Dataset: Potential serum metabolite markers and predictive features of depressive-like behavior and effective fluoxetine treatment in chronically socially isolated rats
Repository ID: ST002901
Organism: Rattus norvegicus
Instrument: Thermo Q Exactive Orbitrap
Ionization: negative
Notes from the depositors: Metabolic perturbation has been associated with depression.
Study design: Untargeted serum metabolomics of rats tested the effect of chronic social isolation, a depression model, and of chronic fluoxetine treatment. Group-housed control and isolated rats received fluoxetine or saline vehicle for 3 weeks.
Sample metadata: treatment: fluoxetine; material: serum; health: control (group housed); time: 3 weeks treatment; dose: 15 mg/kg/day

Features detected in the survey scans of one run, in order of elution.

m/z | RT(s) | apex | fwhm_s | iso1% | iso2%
884.613 | 644 | 3.3e5 | 13 | - | -
758.670 | 644 | 3.3e5 | 10 | - | -
804.649 | 644 | 3.1e5 | 13 | - | -
886.610 | 644 | 2.3e5 | 13 | - | -
843.631 | 644 | 2.0e5 | 13 | - | -
300.878 | 644 | 2.0e5 | 13 | - | -
340.908 | 644 | 1.6e5 | 13 | - | -
424.870 | 644 | 1.4e5 | 13 | - | -
60.976 | 644 | 1.4e5 | 13 | - | -
142.976 | 644 | 1.4e5 | 13 | - | -
120.929 | 644 | 1.3e5 | 20 | - | -
364.870 | 644 | 1.2e5 | 20 | - | -
370.815 | 644 | 1.2e5 | 13 | - | -
286.853 | 644 | 1.2e5 | 20 | - | -
448.831 | 644 | 1.1e5 | 20 | - | -
538.737 | 644 | 1.0e5 | 13 | - | -
508.831 | 644 | 9.4e4 | 13 | - | -
218.992 | 644 | 9.0e4 | 26 | - | -
394.859 | 644 | 8.4e4 | 13 | - | -
454.776 | 644 | 8.4e4 | 13 | - | -
288.851 | 644 | 8.2e4 | 13 | - | -
132.963 | 644 | 7.2e4 | 16 | - | -
592.792 | 644 | 7.1e4 | 13 | - | -
478.821 | 644 | 6.9e4 | 13 | - | -
310.898 | 644 | 6.9e4 | 13 | - | -
372.812 | 644 | 6.1e4 | 13 | - | -
540.734 | 644 | 6.0e4 | 13 | - | -
622.700 | 644 | 5.8e4 | 13 | - | -
456.774 | 644 | 5.7e4 | 13 | - | -
74.222 | 644 | 5.3e4 | 13 | - | -
624.698 | 644 | 5.1e4 | 13 | - | -
84.970 | 644 | 5.0e4 | 13 | - | -
216.918 | 644 | 4.4e4 | 13 | - | -
170.971 | 644 | 4.1e4 | 13 | - | -
450.829 | 644 | 3.4e4 | 16 | - | -
618.753 | 644 | 3.3e4 | 16 | - | -
706.661 | 644 | 3.2e4 | 13 | - | -
534.790 | 644 | 2.9e4 | 23 | - | -
76.012 | 644 | 2.8e4 | 62 | - | -
594.791 | 644 | 2.7e4 | 16 | - | -
702.715 | 644 | 2.4e4 | 16 | - | -
426.868 | 644 | 2.3e4 | 13 | - | -
457.987 | 647 | 3.8e5 | 13 | - | -
146.083 | 647 | 3.4e5 | 16 | - | -
290.065 | 647 | 3.3e5 | 13 | - | -
541.949 | 647 | 3.2e5 | 13 | - | -
625.911 | 647 | 2.4e5 | 10 | - | -
128.954 | 647 | 2.2e5 | 16 | - | -
374.026 | 647 | 2.0e5 | 13 | - | -
128.999 | 647 | 1.5e5 | 16 | - | -
280.908 | 647 | 1.3e5 | 23 | - | -
128.945 | 647 | 8.8e4 | 16 | - | -
256.947 | 647 | 8.5e4 | 16 | - | -
532.792 | 647 | 8.4e4 | 16 | - | -
128.976 | 647 | 6.0e4 | 23 | - | -
145.951 | 647 | 4.4e4 | 23 | - | -
128.930 | 647 | 3.9e4 | 26 | - | -
784.676 | 647 | 3.8e4 | 13 | - | -
366.868 | 647 | 3.0e4 | 23 | - | -
700.716 | 647 | 2.9e4 | 16 | - | -
122.001 | 647 | 2.7e4 | 26 | - | -
282.906 | 647 | 2.5e4 | 23 | - | -
342.907 | 647 | 2.2e4 | 13 | - | -
194.083 | 647 | 1.7e4 | 46 | - | -
215.010 | 647 | 1.7e4 | 30 | - | -
103.041 | 654 | 4.7e5 | 29 | - | -
115.053 | 654 | 1.8e5 | 10 | - | -
754.825 | 654 | 1.2e5 | 10 | 29 | -
263.097 | 654 | 1.2e5 | 13 | - | -
852.891 | 654 | 8.1e4 | 10 | 102 | -
75.009 | 657 | 5.5e5 | 23 | - | -
166.030 | 657 | 5.1e5 | 10 | - | -
71.014 | 657 | 4.0e5 | 10 | - | -
132.068 | 657 | 3.2e5 | 13 | - | -
245.126 | 657 | 2.5e5 | 10 | - | -
271.069 | 657 | 3.2e4 | 20 | - | -
112.017 | 657 | 1.5e4 | 13 | - | -
114.935 | 657 | 1.4e4 | 13 | - | -
564.330 | 657 | 1.3e4 | 16 | - | -
110.001 | 657 | 1.0e4 | 16 | - | -
174.057 | 657 | 9.4e3 | 13 | - | -
697.311 | 660 | 2.0e5 | 13 | 81 | -
243.968 | 660 | 1.9e5 | 20 | - | -
190.929 | 660 | 1.9e5 | 29 | - | -
157.013 | 660 | 1.7e5 | 13 | - | -
132.869 | 660 | 1.6e5 | 16 | - | -
134.866 | 660 | 9.8e4 | 16 | - | -
155.875 | 660 | 8.2e4 | 16 | - | -
146.940 | 660 | 7.3e4 | 26 | - | -
136.864 | 660 | 4.6e4 | 13 | - | -
192.929 | 660 | 4.0e4 | 26 | - | -
174.957 | 660 | 2.6e4 | 56 | - | -
251.077 | 660 | 2.3e4 | 13 | - | -
180.067 | 660 | 1.4e4 | 16 | - | -
123.010 | 660 | 9.1e3 | 13 | - | -
92.035 | 663 | 5.5e5 | 16 | - | -
129.057 | 663 | 3.1e5 | 117 | 8 | -
215.033 | 663 | 1.3e5 | 20 | - | -
290.088 | 663 | 5.2e4 | 23 | - | -
157.873 | 663 | 4.5e4 | 13 | - | -
